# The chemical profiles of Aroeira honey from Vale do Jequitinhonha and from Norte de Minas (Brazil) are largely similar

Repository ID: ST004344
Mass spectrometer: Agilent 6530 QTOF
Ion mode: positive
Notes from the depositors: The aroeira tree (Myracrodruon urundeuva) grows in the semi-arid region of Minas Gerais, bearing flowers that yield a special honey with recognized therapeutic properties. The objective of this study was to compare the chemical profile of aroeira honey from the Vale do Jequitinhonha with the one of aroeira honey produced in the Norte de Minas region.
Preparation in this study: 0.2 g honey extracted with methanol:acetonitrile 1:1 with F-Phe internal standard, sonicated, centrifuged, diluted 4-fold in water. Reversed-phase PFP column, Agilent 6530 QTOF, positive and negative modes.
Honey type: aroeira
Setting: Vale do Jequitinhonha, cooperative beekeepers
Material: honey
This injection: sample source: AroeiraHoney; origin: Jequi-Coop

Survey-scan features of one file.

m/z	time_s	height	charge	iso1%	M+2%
128.928	476	1.0e3	-	-	-
193.928	476	1.2e3	-	-	-
223.100	476	1.1e3	-	-	-
328.139	477	1.8e3	-	-	-
479.166	477	1.7e3	1	37	-
245.092	477	1.3e3	-	-	-
393.297	477	1.2e3	-	-	-
166.962	477	1.1e3	-	-	-
147.091	477	1.1e3	-	-	-
154.974	477	1.1e3	-	-	-
371.169	478	2.8e3	-	-	-
387.162	478	2.5e3	-	-	-
149.059	478	2.2e3	-	-	-
289.090	478	1.8e3	-	-	-
119.049	478	1.6e3	-	-	-
176.071	478	1.3e3	-	-	-
108.057	478	4.2e3	-	-	-
107.050	478	3.6e3	-	-	-
120.057	478	2.8e3	-	-	-
218.078	478	2.2e3	-	-	-
429.135	478	9.6e2	-	-	-
501.159	479	4.1e3	1	29	-
319.130	479	4.1e3	1	29	-
360.107	479	3.2e3	-	-	-
234.043	479	3.2e3	-	-	-
117.058	479	1.7e3	-	-	-
365.108	479	1.6e3	-	-	-
119.047	479	1.6e3	-	-	-
147.044	479	1.2e3	-	-	-
123.045	479	1.1e3	-	-	-
134.097	479	1.1e3	-	-	-
104.056	479	9.7e2	-	-	-
285.993	479	9.6e2	-	-	-
332.020	479	9.6e2	-	-	-
240.061	479	3.5e3	1	22	-
359.120	479	2.2e3	-	-	-
323.161	479	2.1e3	-	-	-
551.229	479	1.7e3	-	-	-
138.097	479	1.2e3	-	-	-
261.044	479	1.1e3	-	-	-
391.209	479	1.0e3	-	-	-
305.150	480	1.7e3	-	-	-
144.081	480	1.5e3	-	-	-
120.910	480	9.7e2	-	-	-
485.130	480	9.6e2	-	-	-
314.163	480	1.4e3	-	-	-
254.093	481	3.2e3	-	-	-
305.153	481	1.5e3	-	-	-
234.149	481	1.0e3	-	-	-
231.120	482	2.4e3	-	-	-
228.103	482	2.1e3	-	-	-
296.151	482	2.0e3	-	-	-
302.196	482	3.8e3	1	13	-
165.055	482	1.7e3	-	-	-
170.996	482	1.3e3	-	-	-
330.191	482	1.2e3	-	-	-
591.125	482	1.0e3	-	-	-
309.099	483	3.6e3	-	-	-
309.097	483	3.4e3	-	-	-
127.039	483	1.6e3	-	-	-
137.964	483	1.3e3	-	-	-
383.073	483	1.1e3	-	-	-
529.202	484	3.7e3	-	-	-
258.077	484	3.6e3	1	20	-
114.092	484	3.0e3	-	-	-
445.797	484	2.0e3	-	-	-
166.959	484	1.1e3	-	-	-
338.146	485	1.6e3	-	-	-
135.044	485	1.5e3	-	-	-
238.109	485	1.4e3	-	-	-
279.156	485	1.0e3	-	-	-
160.113	485	9.6e2	-	-	-
371.166	485	2.0e3	-	-	-
303.144	485	1.3e3	-	-	-
132.081	486	4.3e3	1	15	-
225.108	486	1.3e3	-	-	-
193.931	486	1.2e3	-	-	-
122.054	486	1.1e3	-	-	-
178.086	486	2.2e3	-	-	-
104.049	486	1.1e3	-	-	-
132.102	486	1.0e3	-	-	-
227.125	487	3.2e3	1	27	-
140.958	487	1.3e3	-	-	-
126.968	487	1.2e3	-	-	-
259.110	487	1.0e3	-	-	-
279.161	487	1.3e3	-	-	-
277.119	487	9.8e2	-	-	-
314.157	488	1.3e3	-	-	-
391.285	488	1.1e3	-	-	-
131.930	488	4.3e3	-	-	-
334.105	489	1.3e3	-	-	-
234.149	489	1.0e3	-	-	-
257.092	489	2.6e3	1	28	-
111.045	489	1.1e3	-	-	-
320.186	489	1.0e3	-	-	-
266.139	490	3.4e3	-	-	-
530.206	490	1.4e3	-	-	-
135.080	490	3.4e3	-	-	-
201.102	490	3.2e3	1	21	24
223.062	490	1.1e3	-	-	-
365.110	490	1.1e3	-	-	-
327.134	491	3.4e3	1	29	-
201.105	491	3.3e3	-	-	-
356.135	491	1.8e3	-	-	-
141.002	491	1.2e3	-	-	-
105.033	491	9.5e2	-	-	-
122.051	491	1.3e3	-	-	-
123.116	491	1.0e3	-	-	-
565.271	492	1.3e3	-	-	-
301.202	492	1.3e3	-	-	-
151.112	492	1.1e3	-	-	-
204.981	492	9.7e2	-	-	-
351.082	493	1.5e3	-	-	-
551.232	493	1.5e3	-	-	-
365.105	493	1.2e3	-	-	-
149.095	493	9.9e2	-	-	-
347.123	493	2.1e3	-	-	-
186.147	493	1.3e3	-	-	-
279.160	493	1.2e3	-	-	-
279.137	494	2.2e3	-	-	-
414.271	494	1.0e3	-	-	-
451.163	494	2.1e3	1	35	-
132.081	494	1.2e3	-	-	-
265.026	494	1.1e3	-	-	-
360.112	495	1.2e3	-	-	-
405.157	495	1.1e3	-	-	-
332.117	495	1.6e3	-	-	-
201.124	495	1.2e3	-	-	-
321.145	496	2.6e3	1	26	-
225.110	496	2.5e3	-	-	-
218.068	496	1.7e3	-	-	-
243.941	496	1.2e3	-	-	-
233.138	496	1.1e3	-	-	-
368.208	496	1.1e3	-	-	-
183.100	496	9.8e2	-	-	-
331.130	496	3.7e3	-	-	-
146.061	496	3.4e3	-	-	-
259.078	496	1.3e3	-	-	-
140.954	496	1.1e3	-	-	-
124.040	496	1.0e3	-	-	-
109.072	496	9.6e2	-	-	-
303.136	497	2.7e3	-	-	-
276.124	497	2.1e3	-	-	-
319.132	497	1.4e3	-	-	-
373.183	497	1.3e3	-	-	-
165.065	497	1.2e3	-	-	-
234.152	497	1.2e3	-	-	-
207.113	497	1.1e3	-	-	-
152.981	497	1.6e3	-	-	-
174.076	497	1.1e3	-	-	-
170.998	497	9.8e2	-	-	-
135.044	498	3.3e3	-	-	-
185.109	498	1.2e3	-	-	-
290.113	498	1.9e3	-	-	-
156.081	498	1.2e3	-	-	-
334.108	498	1.0e3	-	-	-
120.907	499	1.5e3	-	-	-
410.135	499	2.9e3	-	-	-
134.893	499	1.5e3	-	-	-
329.116	500	1.2e3	-	-	-
307.162	500	1.0e3	-	-	-
208.109	500	2.2e3	-	-	-
329.173	500	1.7e3	-	-	-
324.163	501	2.8e3	-	-	-
360.107	501	1.8e3	-	-	-
463.171	501	1.6e3	1	44	-
179.069	501	1.3e3	-	-	-
303.140	501	1.7e3	-	-	-
127.073	501	1.6e3	-	-	-
382.148	501	1.5e3	-	-	-
273.184	501	1.2e3	-	-	-
273.221	501	9.9e2	-	-	-
274.108	502	2.2e3	-	-	-
108.081	502	1.2e3	-	-	-
304.131	503	3.1e3	-	-	-
267.122	503	2.3e3	-	-	-
161.060	503	1.7e3	-	-	-
156.078	503	1.5e3	-	-	-
126.965	503	9.9e2	-	-	-
158.996	503	9.7e2	-	-	-
179.071	504	1.0e3	-	-	-
242.083	504	9.6e2	-	-	-
231.121	504	1.0e3	-	-	-
355.186	505	2.4e3	-	-	-
279.132	505	1.8e3	-	-	-
137.964	505	1.3e3	-	-	-
116.933	505	1.2e3	-	-	-
283.176	505	2.2e3	-	-	-
199.087	505	1.2e3	-	-	-
150.113	505	1.0e3	-	-	-
321.126	506	2.3e3	-	-	-
234.149	506	1.5e3	-	-	-
400.151	506	1.3e3	-	-	-
128.145	506	1.3e3	-	-	-
389.131	506	1.1e3	-	-	-
109.065	506	1.0e3	-	-	-
347.124	506	1.4e3	-	-	-
357.098	506	1.2e3	-	-	-
261.045	506	9.9e2	-	-	-
190.123	507	3.9e3	-	-	-
349.098	507	1.3e3	-	-	-
186.149	507	1.2e3	-	-	-
134.942	507	1.1e3	-	-	-
499.145	507	2.7e3	1	32	-
304.118	507	9.6e2	-	-	-
499.142	508	3.5e3	1	25	-
116.070	508	1.2e3	-	-	-
391.288	508	1.2e3	-	-	-
133.102	508	1.0e3	-	-	-
137.060	508	2.2e3	-	-	-
207.031	508	9.7e2	-	-	-
310.127	509	1.2e3	-	-	-
149.059	509	1.8e3	-	-	-
169.122	509	1.6e3	-	-	-
507.267	509	1.2e3	-	-	-
302.104	509	1.1e3	-	-	-
451.150	510	2.3e3	-	-	-
229.099	510	1.9e3	-	-	-
261.132	510	1.8e3	-	-	-
123.118	510	1.7e3	-	-	-
365.112	510	1.2e3	-	-	-
122.055	510	1.1e3	-	-	-
153.139	510	1.2e3	-	-	-
241.100	510	1.1e3	-	-	-
421.117	510	1.1e3	-	-	-
337.140	510	1.0e3	-	-	-
241.944	511	2.5e3	-	-	-
287.109	511	1.5e3	-	-	-
347.086	511	1.1e3	-	-	-
325.119	511	3.1e3	-	-	-
171.056	511	2.2e3	-	-	-
353.121	511	1.1e3	-	-	-
128.050	511	1.0e3	-	-	-
187.132	511	9.9e2	-	-	-
279.160	512	1.3e3	-	-	-
535.235	512	9.5e2	-	-	-
169.076	512	1.7e3	-	-	-
303.143	512	1.2e3	-	-	-
332.133	512	1.2e3	-	-	-
391.285	512	1.1e3	-	-	-
324.146	513	1.7e3	-	-	-
263.139	513	1.2e3	-	-	-
170.996	513	1.2e3	-	-	-
135.080	513	1.1e3	-	-	-
138.966	513	1.1e3	-	-	-
275.050	514	2.1e3	-	-	-
112.954	514	1.5e3	-	-	-
214.086	514	9.9e2	-	-	-
347.123	514	2.6e3	-	-	-
479.169	514	1.1e3	-	-	-
335.164	515	1.0e3	-	-	-
161.106	515	2.0e3	-	-	-
375.154	515	1.5e3	-	-	-
145.122	515	1.4e3	-	-	-
236.148	515	1.2e3	-	-	-
140.957	515	1.1e3	-	-	-
293.099	515	1.1e3	-	-	-
551.232	516	4.3e3	-	-	-
190.123	516	3.8e3	1	21	-
105.070	516	2.0e3	-	-	-
527.297	516	1.4e3	-	-	-
127.053	516	1.3e3	-	-	-
444.188	516	1.1e3	-	-	-
141.060	516	1.1e3	-	-	-
261.042	516	9.8e2	-	-	-
227.080	516	3.7e3	-	-	-
571.286	516	1.9e3	-	-	-
116.059	516	1.5e3	-	-	-
447.139	516	1.5e3	-	-	-
166.959	516	1.1e3	-	-	-
289.118	517	3.5e3	-	-	-
465.188	517	2.2e3	1	36	-
405.154	517	1.8e3	-	-	-
341.021	517	1.6e3	-	-	-
103.054	517	1.3e3	-	-	-
399.126	517	1.2e3	-	-	-
111.091	517	9.8e2	-	-	-
114.067	517	9.6e2	-	-	-
234.149	517	1.3e3	-	-	-
297.030	518	1.6e3	-	-	-
174.052	518	9.8e2	-	-	-
244.097	518	2.0e3	-	-	-
149.063	518	1.4e3	-	-	-
216.978	518	1.1e3	-	-	-
353.120	519	2.9e3	-	-	-
533.218	519	1.2e3	-	-	-
158.154	519	9.6e2	-	-	-
391.287	519	1.2e3	-	-	-
280.146	520	2.5e3	-	-	-
141.002	520	1.3e3	-	-	-
151.111	520	1.2e3	-	-	-
265.025	520	1.2e3	-	-	-
431.185	520	1.1e3	-	-	-
122.969	520	1.0e3	-	-	-
405.163	521	2.4e3	-	-	-
455.154	521	1.6e3	-	-	-
313.174	521	1.1e3	-	-	-
293.149	521	1.0e3	-	-	-
287.106	521	2.4e3	-	-	-
169.121	521	1.1e3	-	-	-
153.137	521	1.1e3	-	-	-
276.147	521	1.1e3	-	-	-
256.109	522	1.5e3	-	-	-
149.097	522	1.3e3	-	-	-
123.098	522	1.2e3	-	-	-
149.058	522	1.9e3	-	-	-
304.128	522	1.0e3	-	-	-
136.112	523	1.3e3	-	-	-
128.143	523	9.9e2	-	-	-
158.061	523	2.5e3	-	-	-
349.141	523	1.4e3	-	-	-
111.044	523	1.3e3	-	-	-
126.949	523	9.7e2	-	-	-
127.039	524	1.4e3	-	-	-
211.087	524	2.7e3	-	-	-
134.893	524	1.1e3	-	-	-
194.118	524	9.6e2	-	-	-
271.107	525	2.7e3	-	-	-
100.957	525	2.0e3	-	-	-
126.967	525	1.3e3	-	-	-
382.148	525	1.0e3	-	-	-
140.985	525	9.7e2	-	-	-
345.042	526	1.2e3	-	-	-
349.096	526	1.2e3	-	-	-
273.186	526	1.0e3	-	-	-
229.070	526	9.7e2	-	-	-
499.142	527	3.5e3	1	29	-
259.111	527	2.4e3	-	-	-
376.102	527	1.5e3	-	-	-
299.105	527	1.4e3	-	-	-
355.071	527	1.1e3	-	-	-
138.965	527	1.0e3	-	-	-
266.130	527	3.2e3	1	24	-
263.142	527	1.6e3	-	-	-
222.149	527	1.1e3	-	-	-
155.155	528	3.5e3	-	-	-
334.108	528	1.9e3	-	-	-
186.148	528	1.2e3	-	-	-
261.133	528	1.5e3	-	-	-
287.109	528	1.3e3	-	-	-
333.144	528	1.0e3	-	-	-
108.997	529	1.0e3	-	-	-
137.964	529	1.0e3	-	-	-
151.112	529	3.3e3	-	-	-
279.068	529	3.2e3	-	-	-
305.073	529	1.6e3	-	-	-
157.123	529	1.3e3	-	-	-
121.101	529	1.1e3	-	-	-
422.228	529	1.1e3	-	-	-
109.101	530	2.9e3	-	-	-
305.069	530	2.3e3	-	-	-
341.070	530	2.3e3	-	-	-
224.118	530	2.1e3	-	-	-
107.087	530	2.1e3	-	-	-
485.202	530	2.0e3	-	-	-
295.038	530	1.6e3	-	-	-
187.134	530	1.4e3	-	-	-
111.080	530	1.4e3	-	-	-
376.194	530	1.2e3	-	-	-
271.084	530	1.2e3	-	-	-
133.100	530	1.1e3	-	-	-
281.060	530	1.1e3	-	-	-
112.992	530	1.1e3	-	-	-
337.027	530	9.9e2	-	-	-
123.117	530	3.1e3	-	-	-
341.065	530	2.5e3	-	-	-
273.119	530	2.3e3	-	-	-
211.150	530	1.6e3	-	-	-
447.228	530	1.4e3	-	-	-
629.284	530	1.3e3	-	-	-
139.113	530	1.2e3	-	-	-
325.091	530	1.1e3	-	-	-
209.115	531	4.0e3	-	-	-
204.073	531	3.1e3	-	-	-
195.068	531	1.4e3	-	-	-
407.141	531	2.3e3	-	-	-
166.123	531	2.1e3	-	-	-
210.986	531	1.2e3	-	-	-
483.107	531	1.2e3	-	-	-
360.108	531	1.1e3	-	-	-
175.006	531	1.0e3	-	-	-
307.153	531	9.9e2	-	-	-
107.049	531	9.7e2	-	-	-
254.950	532	3.0e3	-	-	-
156.033	532	2.3e3	-	-	-
225.034	532	1.9e3	-	-	-
219.112	532	1.5e3	-	-	-
449.072	532	1.3e3	-	-	-
108.079	532	1.3e3	-	-	-
222.013	532	1.2e3	-	-	-
623.074	532	1.2e3	-	-	-
399.128	532	1.1e3	-	-	-
162.113	532	1.1e3	-	-	-
108.056	532	9.8e2	-	-	-
567.118	532	3.9e3	1	31	-
300.978	532	3.8e3	-	-	-
118.981	532	3.7e3	-	-	-
238.979	532	3.1e3	-	-	-
403.072	532	3.1e3	-	-	-
205.029	532	2.9e3	-	-	-
